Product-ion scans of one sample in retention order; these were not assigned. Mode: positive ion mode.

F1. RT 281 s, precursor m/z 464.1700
66.0215 [5%]
79.9703 [3%]
178.0492 [11%]
179.0853 [100%]
185.9622 [4%]
188.0339 [62%]
189.0434 [4%]
190.0491 [6%]
193.1018 [17%]
204.0284 [6%]
206.0443 [27%]
221.0955 [4%]
225.0381 [8%]
239.1061 [9%]
250.8478 [4%]
453.8857 [4%]

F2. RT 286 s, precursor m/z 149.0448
65.0391 [23%]
72.9171 [9%]
73.0472 [44%]
75.0264 [22%]
91.0578 [100%]
93.0370 [54%]
121.0282 [42%]
121.0391 [19%]
149.0448 [38%]

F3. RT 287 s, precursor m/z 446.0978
51.9400 [3%]
77.9163 [4%]
91.0578 [5%]
179.0593 [17%]
179.0858 [5%]
182.1041 [4%]
188.0338 [11%]
206.0442 [7%]
207.0549 [36%]
225.0656 [100%]
410.5005 [4%]

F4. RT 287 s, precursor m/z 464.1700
110.8555 [5%]
117.0064 [5%]
132.9981 [5%]
178.0494 [10%]
179.0853 [100%]
188.0338 [52%]
193.1008 [11%]
206.0442 [25%]
219.2096 [27%]
239.1052 [9%]
264.8517 [5%]

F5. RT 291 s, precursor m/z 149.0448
65.0389 [14%]
73.0472 [39%]
75.0265 [22%]
91.0577 [100%]
93.0367 [41%]
121.0286 [42%]
121.0380 [10%]
149.0448 [40%]

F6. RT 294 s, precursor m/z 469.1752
104.1381 [6%]
219.1136 [34%]
223.0858 [7%]
225.0647 [13%]
239.0812 [100%]
252.0884 [13%]
303.3449 [7%]
433.1502 [7%]
469.1728 [8%]

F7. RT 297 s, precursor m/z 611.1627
56.0162 [5%]
75.0105 [6%]
180.0668 [14%]
184.0635 [12%]
188.0321 [12%]
201.0654 [13%]
207.0543 [18%]
208.0624 [86%]
212.0569 [25%]
225.0654 [61%]
226.0725 [100%]
229.0604 [16%]
231.0752 [13%]
242.0660 [8%]
259.0707 [48%]
260.0730 [8%]
511.9008 [6%]
535.5139 [6%]

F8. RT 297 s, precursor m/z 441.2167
181.0754 [4%]
182.0840 [3%]
209.1067 [2%]
223.1227 [14%]
244.0983 [3%]
245.1070 [16%]
251.1177 [4%]
257.1055 [2%]
283.1199 [3%]
285.1037 [3%]
339.1483 [94%]
340.1569 [4%]
341.1639 [2%]
347.1733 [2%]
423.2080 [7%]
441.2166 [100%]

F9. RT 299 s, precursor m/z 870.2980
71.9661 [6%]
117.9096 [5%]
162.0549 [13%]
178.0496 [16%]
179.0598 [12%]
179.0853 [7%]
181.1013 [25%]
183.1163 [6%]
188.0340 [8%]
189.0428 [39%]
192.8376 [5%]
193.0381 [7%]
195.1171 [6%]
202.0735 [15%]
204.0528 [6%]
207.0544 [28%]
208.0625 [8%]
212.0589 [5%]
225.0656 [100%]
225.1271 [7%]
226.0726 [10%]
230.0679 [25%]
346.1026 [21%]
347.1112 [10%]
375.1040 [8%]
376.1116 [20%]
404.1072 [15%]
405.1158 [86%]
559.5883 [6%]
596.7170 [5%]

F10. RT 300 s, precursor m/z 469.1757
133.0649 [19%]
155.0855 [3%]
179.0840 [2%]
195.0909 [5%]
206.0834 [7%]
207.0539 [2%]
222.0784 [6%]
223.0864 [100%]
225.0661 [12%]
239.0810 [27%]
249.0648 [6%]
251.0811 [3%]
267.0765 [4%]
355.1417 [6%]
451.1622 [3%]

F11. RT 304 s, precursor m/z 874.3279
122.9616 [4%]
143.0852 [16%]
146.0461 [4%]
161.0475 [4%]
162.0535 [7%]
178.0494 [13%]
179.0604 [7%]
188.0340 [8%]
189.0423 [37%]
190.0497 [5%]
193.0361 [5%]
195.8856 [4%]
202.0728 [13%]
204.0527 [8%]
205.0604 [6%]
207.0553 [34%]
208.0621 [9%]
209.1326 [6%]
225.0396 [9%]
225.0649 [100%]
226.0721 [11%]
230.0677 [19%]
241.0607 [4%]
246.1540 [5%]
330.8229 [4%]
346.1021 [16%]
347.1095 [11%]
375.1057 [11%]
376.1113 [5%]
404.1107 [6%]
405.0576 [6%]
405.1159 [78%]
406.1207 [10%]
469.2099 [7%]
632.2598 [42%]
650.2628 [9%]

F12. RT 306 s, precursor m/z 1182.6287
431.1895 [2%]
441.2314 [3%]
559.3094 [7%]
566.3149 [4%]
623.3438 [2%]
672.3878 [3%]
679.3964 [4%]
736.4232 [3%]
759.4285 [2%]
790.4274 [3%]
847.4509 [2%]
865.4666 [2%]
872.5111 [5%]
877.4238 [2%]
918.5090 [4%]
987.5425 [4%]
990.5096 [3%]
1005.5457 [18%]
1032.5970 [5%]
1100.6156 [4%]
1118.6302 [100%]
1182.6293 [22%]

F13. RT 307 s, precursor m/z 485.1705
115.0544 [2%]
129.0703 [4%]
133.0645 [5%]
141.0696 [4%]
181.1008 [4%]
183.1152 [2%]
193.0754 [11%]
207.0911 [7%]
207.1162 [7%]
211.0865 [3%]
221.0703 [8%]
223.0504 [10%]
223.0857 [3%]
223.7948 [3%]
225.0652 [5%]
225.1262 [7%]
235.0865 [11%]
237.0644 [3%]
238.0695 [3%]
239.0812 [23%]
241.0603 [22%]
242.0666 [2%]
243.0760 [3%]
249.0655 [100%]
249.0919 [3%]
251.0809 [9%]
267.0763 [47%]
280.0811 [2%]
334.1104 [5%]
377.1255 [8%]
388.1221 [3%]
395.1366 [11%]
413.1250 [4%]
421.1914 [10%]
449.1854 [21%]
467.2003 [15%]

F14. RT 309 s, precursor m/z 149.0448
65.0393 [29%]
73.0474 [43%]
75.0265 [26%]
91.0577 [100%]
93.0367 [51%]
107.0857 [14%]
120.1240 [12%]
121.0283 [49%]
121.0380 [16%]
149.0450 [60%]

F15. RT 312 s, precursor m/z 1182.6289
220.0737 [2%]
220.0986 [2%]
349.2476 [3%]
407.2516 [3%]
435.2477 [2%]
461.2360 [4%]
492.2999 [3%]
518.2755 [2%]
536.2639 [4%]
589.3570 [18%]
593.2850 [4%]
649.3405 [2%]
660.3931 [3%]
702.4346 [4%]
706.3657 [4%]
789.4722 [6%]
817.4612 [2%]
872.5079 [3%]
877.4156 [2%]
918.5056 [5%]
987.5255 [4%]
1005.5482 [18%]
1074.6141 [2%]
1100.6171 [4%]
1118.6301 [100%]
1182.6304 [29%]

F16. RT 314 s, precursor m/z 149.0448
65.0392 [16%]
73.0472 [38%]
75.0266 [30%]
91.0579 [100%]
93.0367 [58%]
93.0705 [21%]
121.0287 [69%]
149.0445 [62%]

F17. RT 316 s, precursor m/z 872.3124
100.0399 [3%]
125.0707 [7%]
178.0498 [5%]
188.0339 [43%]
201.0648 [4%]
206.0452 [3%]
207.0921 [4%]
209.0696 [4%]
222.0780 [4%]
225.0443 [4%]
225.0664 [6%]
226.0738 [5%]
229.0605 [9%]
243.0750 [3%]
251.0810 [11%]
259.0708 [14%]
259.0896 [8%]
261.1036 [7%]
274.1092 [5%]
277.0957 [10%]
334.9466 [4%]
337.0658 [3%]
356.0871 [4%]
370.0668 [3%]
374.0976 [4%]
383.3405 [3%]
404.1089 [32%]
405.1106 [3%]
405.1437 [4%]
405.1971 [38%]
433.1910 [47%]
451.1306 [5%]
451.2010 [100%]
451.7974 [4%]
469.2115 [47%]
771.9601 [3%]

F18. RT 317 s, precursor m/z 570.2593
57.0704 [4%]
74.0970 [18%]
86.0966 [3%]
155.0848 [3%]
167.0841 [3%]
193.0747 [3%]
195.0795 [3%]
199.0743 [2%]
213.0906 [3%]
223.0863 [8%]
229.0856 [4%]
236.0944 [3%]
238.0735 [2%]
249.0655 [100%]
262.0716 [2%]
267.0464 [3%]
267.0763 [37%]
333.1018 [3%]
351.1117 [5%]
363.1137 [2%]
377.0930 [10%]
399.1520 [2%]
415.1428 [7%]
417.1597 [8%]
425.1263 [5%]
433.1526 [4%]
435.1687 [6%]
443.1378 [17%]
453.1785 [8%]
461.1493 [32%]
479.1587 [45%]
497.1713 [10%]

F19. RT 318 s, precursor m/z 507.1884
155.1224 [6%]
246.0417 [6%]
264.0518 [8%]
271.9708 [5%]
303.3345 [11%]
337.0603 [6%]
445.1869 [10%]
471.1670 [74%]
489.1774 [100%]
507.1935 [12%]

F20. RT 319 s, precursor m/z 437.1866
141.0700 [3%]
155.0854 [3%]
195.0920 [3%]
223.0863 [100%]
224.0941 [18%]
225.1019 [6%]
236.0936 [3%]
237.1019 [3%]
336.1249 [2%]
437.1875 [17%]

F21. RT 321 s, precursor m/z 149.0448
65.0332 [15%]
65.0392 [43%]
73.0473 [49%]
75.0267 [19%]
91.0577 [99%]
93.0371 [27%]
93.0701 [32%]
98.0171 [13%]
121.0285 [100%]
121.0376 [15%]
142.8116 [14%]
149.0448 [62%]

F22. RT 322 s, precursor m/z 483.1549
129.0698 [7%]
131.0491 [4%]
141.0693 [4%]
157.0649 [6%]
193.0765 [9%]
221.0707 [8%]
223.0501 [17%]
225.0656 [8%]
235.0498 [28%]
241.0604 [28%]
249.0655 [100%]
251.0809 [6%]
253.0605 [6%]
267.0760 [43%]
277.0966 [28%]
295.0707 [12%]
295.1080 [16%]
319.1234 [5%]
330.1165 [4%]
335.1183 [10%]
355.1230 [11%]
358.1093 [9%]
359.1172 [4%]
363.1119 [15%]
373.1353 [5%]
379.1065 [5%]
386.1017 [5%]
401.1236 [6%]
411.1110 [6%]
414.0973 [4%]
419.1772 [10%]
421.1937 [4%]
429.1170 [20%]
437.1867 [4%]
447.1742 [21%]
465.1823 [25%]

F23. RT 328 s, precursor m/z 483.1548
129.0697 [6%]
133.0285 [19%]
141.0691 [3%]
169.1012 [4%]
181.1002 [3%]
193.0761 [3%]
207.0551 [3%]
207.1164 [4%]
213.0654 [3%]
221.0709 [5%]
223.0499 [15%]
223.0850 [3%]
225.0652 [4%]
235.0486 [4%]
237.0655 [6%]
241.0604 [29%]
249.0657 [100%]
250.0723 [4%]
251.0805 [7%]
263.0814 [3%]
265.0599 [7%]
267.0760 [41%]
277.0602 [8%]
279.0758 [3%]
295.0711 [53%]
303.3229 [5%]
349.0957 [4%]
361.0953 [7%]
363.1114 [9%]
377.0895 [6%]
379.1038 [7%]
395.1017 [13%]
419.1703 [6%]
429.1225 [3%]
447.1739 [11%]
465.1768 [8%]

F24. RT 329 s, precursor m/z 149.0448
65.0392 [23%]
73.0475 [37%]
75.0266 [31%]
91.0580 [100%]
93.0370 [44%]
107.0853 [16%]
121.0284 [52%]
149.0448 [44%]

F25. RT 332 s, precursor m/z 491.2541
57.0705 [3%]
121.9393 [3%]
183.0558 [18%]
184.0631 [4%]
211.0508 [4%]
225.0600 [5%]
227.0440 [4%]
228.0533 [4%]
229.0605 [4%]
246.0263 [4%]
252.0896 [4%]
304.0836 [11%]
308.1496 [6%]
337.0817 [5%]
360.1815 [4%]
361.1524 [5%]
375.1668 [4%]
407.1581 [12%]
417.2455 [8%]
421.1725 [10%]
429.2523 [4%]
445.2456 [13%]
473.1361 [9%]
473.2381 [14%]
491.2550 [100%]

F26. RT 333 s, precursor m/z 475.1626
57.0704 [5%]
65.0417 [5%]
107.0604 [22%]
163.8557 [5%]
183.0560 [5%]
207.1377 [6%]
211.0501 [12%]
212.0579 [10%]
213.0651 [29%]
214.0734 [13%]
225.0676 [6%]
289.0567 [6%]
297.1109 [6%]
320.0772 [9%]
321.0870 [12%]
329.0918 [39%]
330.1000 [14%]
333.0869 [27%]
344.1150 [8%]
349.1526 [6%]
350.2145 [5%]
373.1528 [5%]
387.1704 [19%]
391.1648 [27%]
400.1789 [31%]
401.1853 [73%]
404.1728 [65%]
405.1813 [22%]
413.1619 [77%]
414.1900 [9%]
432.8320 [5%]
439.1412 [31%]
439.2409 [6%]
457.1516 [40%]
457.2477 [100%]
458.2567 [80%]

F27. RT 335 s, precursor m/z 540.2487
55.0186 [3%]
57.0706 [4%]
60.0451 [3%]
74.0970 [41%]
81.0707 [3%]
86.0970 [18%]
102.0914 [4%]
123.1171 [3%]
157.0648 [6%]
193.0755 [4%]
207.0914 [3%]
221.0700 [3%]
223.0856 [5%]
249.0657 [100%]
251.0812 [4%]
267.0761 [48%]
277.0941 [4%]
278.1003 [4%]
283.2634 [4%]
296.1104 [3%]
303.3144 [5%]
305.0929 [4%]
335.1165 [5%]
340.3208 [7%]
357.1358 [4%]
363.1113 [6%]
377.1265 [4%]
379.1068 [24%]
395.1376 [4%]
397.1189 [11%]
398.1040 [3%]
403.1403 [3%]
413.1290 [6%]
431.1393 [10%]
449.1492 [26%]
467.1595 [6%]

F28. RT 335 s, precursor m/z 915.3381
143.0858 [2%]
167.0854 [9%]
179.0856 [2%]
191.0863 [3%]
193.0753 [6%]
221.0701 [4%]
223.0631 [2%]
223.0862 [26%]
224.0947 [4%]
225.1020 [10%]
235.0862 [2%]
237.0647 [3%]
249.0655 [100%]
251.0807 [8%]
263.0807 [3%]
267.0760 [60%]
269.0921 [8%]
281.0912 [3%]
363.1102 [2%]
391.1436 [2%]
417.1580 [9%]
435.1700 [4%]
835.3231 [5%]
861.2967 [3%]

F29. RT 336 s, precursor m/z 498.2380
57.0706 [4%]
74.0970 [43%]
193.0769 [3%]
221.0705 [2%]
221.1761 [4%]
223.0859 [9%]
235.0863 [5%]
237.0664 [2%]
249.0655 [100%]
250.0685 [12%]
251.0821 [2%]
263.0813 [6%]
267.0760 [43%]
268.0791 [7%]
361.1334 [5%]
363.1108 [21%]
363.1549 [2%]
364.1145 [4%]
381.1644 [6%]
389.1284 [9%]
407.1386 [28%]
425.1492 [10%]
434.1519 [2%]
444.1401 [2%]
480.1611 [3%]

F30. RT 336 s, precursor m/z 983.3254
225.0635 [3%]
249.0644 [3%]
310.2787 [2%]
402.4157 [2%]
467.1361 [36%]
485.1466 [100%]
503.1568 [44%]
516.3439 [2%]
517.3362 [2%]

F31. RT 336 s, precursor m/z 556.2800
57.0705 [3%]
74.0969 [27%]
193.0758 [2%]
197.0960 [6%]
199.1113 [3%]
223.0863 [4%]
249.0655 [100%]
251.0812 [10%]
263.0815 [4%]
267.0760 [63%]
268.0818 [2%]
269.0916 [6%]
363.1122 [25%]
381.1221 [6%]
421.1913 [2%]
429.1598 [8%]
447.1697 [27%]
460.2079 [2%]
465.1802 [10%]
483.1907 [5%]
492.2363 [7%]
520.2305 [23%]
538.2415 [7%]

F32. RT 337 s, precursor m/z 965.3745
193.0758 [4%]
197.0945 [7%]
199.1106 [3%]
221.0714 [3%]
223.0872 [3%]
249.0654 [100%]
251.0815 [10%]
263.0811 [4%]
267.0423 [2%]
267.0759 [71%]
268.0827 [3%]
269.0910 [8%]
363.1124 [30%]
381.1233 [7%]
401.1626 [3%]
419.1815 [3%]
421.1895 [4%]
429.1562 [9%]
447.1695 [36%]
465.1794 [15%]
483.1927 [8%]

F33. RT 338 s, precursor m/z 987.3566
225.0617 [2%]
443.1725 [15%]
467.1396 [3%]
469.1519 [39%]
485.1459 [8%]
487.1624 [100%]
489.1750 [5%]
503.1567 [4%]
505.1723 [51%]
507.1896 [3%]
525.1583 [3%]

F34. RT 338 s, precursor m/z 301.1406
165.9777 [14%]
225.0575 [5%]
245.0770 [5%]
250.9593 [3%]
301.1406 [100%]

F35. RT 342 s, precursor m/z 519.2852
57.0705 [6%]
74.0970 [5%]
80.1059 [3%]
136.0393 [4%]
193.1222 [3%]
224.1041 [6%]
227.0467 [4%]
228.0525 [3%]
304.0845 [3%]
337.0827 [3%]
364.1176 [7%]
417.1822 [4%]
420.1672 [6%]
421.1752 [8%]
435.1910 [10%]
501.1354 [5%]
501.2712 [6%]
502.2798 [4%]
519.2859 [100%]

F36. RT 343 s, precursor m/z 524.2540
57.0705 [8%]
74.0969 [67%]
143.0850 [2%]
155.0857 [4%]
167.0853 [13%]
183.0800 [4%]
193.0753 [2%]
223.0860 [9%]
224.0943 [3%]
237.0671 [4%]
249.0655 [100%]
250.0735 [6%]
251.0815 [6%]
267.0760 [49%]
268.0831 [4%]
363.1122 [13%]
407.1762 [4%]
415.1445 [6%]
433.1544 [23%]
451.1638 [8%]

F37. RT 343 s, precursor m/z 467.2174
181.1010 [23%]
182.1041 [21%]
193.0756 [7%]
197.0700 [7%]
207.0911 [10%]
208.0619 [9%]
209.0658 [8%]
213.0638 [5%]
221.0703 [6%]
222.0780 [7%]
223.0860 [5%]
225.0656 [40%]
226.0728 [18%]
227.0779 [13%]
249.0656 [100%]
251.0805 [30%]
263.0809 [40%]
264.0897 [12%]
267.0762 [48%]
276.0887 [7%]
277.0966 [31%]
290.0695 [26%]
291.0752 [13%]
303.0753 [6%]
317.0902 [5%]
319.0711 [5%]
347.1756 [26%]
348.1829 [58%]
349.1902 [20%]
350.0878 [24%]
375.1697 [24%]
403.1655 [21%]
421.1800 [46%]
435.1916 [51%]
449.1894 [19%]
467.2153 [25%]

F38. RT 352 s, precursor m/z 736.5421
57.0705 [14%]
74.0969 [100%]
383.1395 [3%]
439.2043 [6%]
495.2649 [11%]
551.3281 [6%]
607.3929 [3%]

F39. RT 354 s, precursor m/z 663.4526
55.0284 [3%]
57.0705 [28%]
147.1171 [3%]
181.1013 [5%]
193.1014 [3%]
251.0463 [4%]
303.3184 [3%]
327.0773 [46%]
383.1399 [52%]
439.2022 [65%]
495.2654 [100%]
551.3286 [34%]
607.3893 [9%]
663.4620 [3%]

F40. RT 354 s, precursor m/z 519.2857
57.0704 [7%]
85.1020 [3%]
143.8319 [3%]
181.8476 [3%]
183.0553 [6%]
184.0625 [5%]
211.0492 [13%]
212.0578 [100%]
213.0653 [20%]
221.1537 [4%]
225.0703 [6%]
265.0880 [4%]
304.0831 [11%]
349.1845 [7%]
350.1897 [4%]
378.1871 [3%]
389.1847 [8%]
405.1782 [3%]
406.1791 [8%]
407.1877 [13%]
416.1720 [5%]
501.1828 [7%]
501.2738 [8%]
502.2730 [4%]
519.2797 [15%]

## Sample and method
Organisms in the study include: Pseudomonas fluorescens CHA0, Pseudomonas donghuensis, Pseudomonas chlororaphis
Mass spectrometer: Q Exactive HF
Study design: Three plant-growth-promoting Pseudomonas strains and their Tn5 mutants were extracted with dichloromethane and profiled by LC-MS/MS. The design compares mutants with wild types to identify metabolites controlled by the GacS/GacA two-component system.
Preparation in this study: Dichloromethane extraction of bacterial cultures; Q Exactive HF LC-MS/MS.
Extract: dichloromethane
Dataset: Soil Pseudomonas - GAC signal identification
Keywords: pseudomonas, two component system, biocontrol, antifungal
